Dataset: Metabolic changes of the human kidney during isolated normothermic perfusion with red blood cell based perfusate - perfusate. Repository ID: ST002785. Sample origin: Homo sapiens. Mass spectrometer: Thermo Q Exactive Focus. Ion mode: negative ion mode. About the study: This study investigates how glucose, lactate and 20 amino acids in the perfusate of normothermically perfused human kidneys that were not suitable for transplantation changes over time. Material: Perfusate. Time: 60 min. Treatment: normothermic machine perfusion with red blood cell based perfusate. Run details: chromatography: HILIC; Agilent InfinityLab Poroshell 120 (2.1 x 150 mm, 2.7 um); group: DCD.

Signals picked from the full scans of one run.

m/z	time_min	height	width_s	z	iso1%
78.959	10.97	3.1e4	24	-	-
368.985	10.98	2.1e5	10	-	-
696.010	10.98	1.8e5	8	-	-
317.539	10.98	4.4e4	10	-	-
288.083	10.98	4.2e4	45	-	-
705.112	10.98	5.0e4	9	-	-
125.900	10.98	3.0e4	6	-	-
385.096	10.98	3.0e4	16	-	-
698.006	10.99	1.1e5	8	1	45
344.005	10.99	9.6e4	10	1	19
370.979	10.99	7.3e4	10	-	-
695.011	10.99	1.0e5	7	-	-
152.035	10.99	4.2e4	49	-	-
637.086	10.99	4.1e4	11	-	-
258.016	10.99	3.3e4	10	-	-
196.885	11.00	4.3e4	5	-	-
176.933	11.00	3.0e4	7	-	-
496.051	11.00	2.9e4	5	-	-
188.056	11.01	1.2e5	13	-	-
723.198	11.01	5.6e4	4	-	-
707.110	11.01	3.0e4	9	-	-
173.499	11.01	2.0e5	10	-	-
194.927	11.01	8.5e4	4	-	-
112.098	11.01	6.8e4	7	-	-
228.049	11.01	3.5e4	9	-	-
102.056	11.01	3.3e4	9	-	-
155.081	11.01	2.9e4	7	-	-
156.088	11.02	1.6e5	9	-	-
174.994	11.02	1.5e5	9	2	11
155.078	11.02	1.5e5	9	-	-
174.497	11.02	1.2e5	9	-	-
444.177	11.02	1.0e5	7	-	-
433.132	11.02	8.9e4	9	1	20
202.035	11.02	8.7e4	9	-	-
252.915	11.02	7.3e4	6	-	-
457.029	11.02	6.9e4	7	-	-
270.868	11.02	2.9e4	5	-	-
123.027	11.02	6.1e4	84	-	-
159.095	11.02	5.7e4	9	-	-
505.101	11.02	5.4e4	7	1	43
168.027	11.02	4.6e4	7	-	-
239.094	11.02	3.3e4	8	-	-
272.866	11.02	3.2e4	6	-	-
139.080	11.03	8.2e4	12	-	-
302.005	11.04	4.1e4	11	-	-
405.027	11.04	3.2e4	4	-	-
379.085	11.04	3.0e4	10	-	-
164.513	11.04	2.5e5	1	-	-
316.541	11.04	7.3e4	11	-	-
179.073	11.04	4.9e4	7	-	-
202.072	11.04	4.7e4	11	-	-
282.962	11.05	3.9e4	8	-	-
190.036	11.05	3.8e4	8	-	-
233.103	11.05	3.8e4	12	-	-
287.081	11.05	2.3e5	47	-	-
446.966	11.05	4.1e4	7	-	-
96.986	11.05	3.3e4	5	-	-
444.970	11.06	9.2e4	6	-	-
644.189	11.06	6.1e4	33	-	-
439.107	11.06	5.1e4	33	-	-
445.968	11.06	4.9e4	6	-	-
88.040	11.07	2.0e5	2	-	-
132.030	11.07	1.2e5	15	-	-
138.074	11.07	4.3e4	8	-	-
122.033	11.07	3.9e4	5	-	-
677.039	11.07	1.1e5	6	-	-
678.038	11.07	7.9e4	7	-	-
151.040	11.07	3.8e4	194	-	-
140.986	11.08	4.9e4	7	-	-
393.662	11.09	6.5e4	8	-	-
467.993	11.09	5.1e4	14	-	-
339.015	11.09	3.2e4	6	-	-
384.045	11.09	1.8e5	10	1	13
487.129	11.09	7.6e4	8	-	-
338.016	11.09	7.6e4	6	2	31
315.057	11.09	6.4e4	2	-	-
679.036	11.09	6.1e4	4	-	-
392.010	11.10	1.1e5	17	-	-
115.004	11.10	7.6e4	12	-	-
335.035	11.10	5.1e4	6	-	-
98.956	11.11	1.0e5	12	-	-
411.020	11.11	5.0e4	6	-	-
358.143	11.11	4.6e4	9	-	-
204.051	11.11	3.3e4	14	-	-
134.054	11.11	2.9e4	28	-	-
157.021	11.11	2.1e5	7	2	12
115.040	11.11	2.0e5	30	-	-
291.219	11.12	6.6e4	5	-	-
329.193	11.12	5.1e4	4	-	-
321.041	11.12	9.7e4	7	-	-
600.138	11.12	5.1e4	6	-	-
583.173	11.12	4.6e4	12	-	-
299.565	11.12	3.6e4	7	2	58
476.083	11.14	7.7e4	7	-	-
290.947	11.14	6.8e4	2	-	-
328.867	11.14	5.6e4	2	-	-
163.954	11.14	3.1e4	5	-	-
122.022	11.14	3.1e4	22	-	-
201.025	11.14	1.2e5	8	-	-
159.066	11.14	9.3e4	14	-	-
643.089	11.14	8.6e4	7	-	-
316.052	11.14	6.9e4	6	-	-
122.033	11.14	4.6e4	2	-	-
159.939	11.14	4.4e4	10	-	-
486.061	11.14	4.4e4	5	2	47
265.148	11.14	3.8e4	30	-	-
96.986	11.14	3.4e4	3	-	-
114.934	11.14	3.3e4	33	-	-
147.030	11.15	1.8e5	13	-	-
98.967	11.15	5.1e4	9	-	-
203.104	11.15	4.7e4	13	-	-
88.012	11.15	4.0e4	18	-	-
144.030	11.15	3.0e4	33	-	-
294.091	11.15	8.0e4	14	-	-
291.215	11.15	7.5e4	4	-	-
119.070	11.15	4.9e4	7	-	-
646.256	11.15	4.6e4	12	-	-
247.093	11.16	1.7e5	15	-	-
273.073	11.16	1.2e5	12	-	-
164.510	11.16	1.1e5	12	-	-
166.509	11.16	6.0e4	9	-	-
161.045	11.16	2.3e5	13	-	-
123.022	11.16	2.0e5	26	-	-
321.542	11.16	4.9e4	5	-	-
428.001	11.16	4.4e4	9	-	-
644.091	11.16	3.9e4	6	-	-
125.900	11.16	2.9e4	7	-	-
135.030	11.17	5.0e4	10	-	-
465.995	11.17	4.8e4	17	-	-
122.033	11.17	4.5e4	2	-	-
164.069	11.18	3.6e4	2	-	-
92.975	11.19	5.2e4	18	-	-
168.006	11.19	4.2e4	11	-	-
96.986	11.19	3.6e4	5	-	-
212.005	11.19	4.8e4	6	-	-
244.001	11.19	4.6e4	11	-	-
687.139	11.20	1.0e5	13	1	26
311.019	11.20	7.8e4	8	-	-
157.006	11.20	6.8e4	191	-	-
343.066	11.20	4.9e4	10	-	-
119.000	11.20	4.9e4	5	-	-
140.986	11.20	4.7e4	2	-	-
187.072	11.20	3.9e4	13	-	-
494.049	11.21	2.1e5	7	2	34
472.573	11.21	1.4e5	8	2	32
721.066	11.21	1.3e5	9	1	30
425.017	11.21	9.9e4	8	-	-
349.098	11.21	7.9e4	75	-	-
340.021	11.21	5.8e4	5	-	-
637.591	11.21	4.9e4	3	2	102
77.298	11.21	4.6e4	10	-	-
366.985	11.21	4.4e4	13	-	-
315.057	11.21	3.9e4	3	-	-
308.552	11.21	3.3e4	9	-	-
515.032	11.21	3.0e4	12	-	-
337.019	11.21	8.4e4	10	-	-
505.040	11.21	3.4e4	7	-	-
165.009	11.22	1.4e5	10	-	-
169.976	11.22	5.7e4	10	-	-
369.060	11.22	5.0e4	12	-	-
411.033	11.22	3.9e4	13	-	-
659.569	11.22	3.6e4	7	-	-
160.935	11.22	3.1e4	12	-	-
130.948	11.22	1.3e5	19	-	-
119.069	11.22	5.1e4	13	-	-
308.054	11.23	8.4e4	11	-	-
159.114	11.23	5.4e4	15	-	-
504.994	11.23	5.4e4	11	-	-
393.044	11.23	4.6e4	13	-	-
946.145	11.23	3.9e4	8	1	61
217.003	11.23	1.8e5	15	-	-
131.035	11.23	1.8e5	12	-	-
377.025	11.23	5.7e4	9	-	-
328.875	11.23	5.2e4	2	-	-
122.033	11.23	4.5e4	3	-	-
311.169	11.23	3.5e4	18	-	-
165.510	11.23	3.4e4	10	-	-
88.040	11.24	1.4e5	10	-	-
421.042	11.25	2.1e5	16	1	14
140.986	11.25	4.5e4	3	-	-
681.047	11.25	2.9e4	10	-	-
96.986	11.26	3.1e4	3	-	-
122.033	11.27	3.7e4	5	-	-
125.900	11.27	3.0e4	3	-	-
416.598	11.28	3.4e4	12	-	-
98.967	11.28	5.2e4	28	-	-
136.891	11.29	6.6e4	17	-	-
291.219	11.29	3.5e4	4	-	-
580.162	11.29	3.2e4	6	-	-
142.996	11.31	7.0e4	37	-	-
186.986	11.31	6.4e4	16	-	-
119.001	11.32	4.9e4	4	-	-
125.900	11.32	3.2e4	4	-	-
416.096	11.32	8.0e4	11	-	-
185.989	11.32	3.5e4	15	-	-
175.036	11.34	6.7e4	13	-	-
122.033	11.34	3.3e4	6	-	-
96.986	11.35	3.6e4	10	-	-
140.917	11.36	1.3e5	15	-	-
187.025	11.36	4.4e4	17	-	-
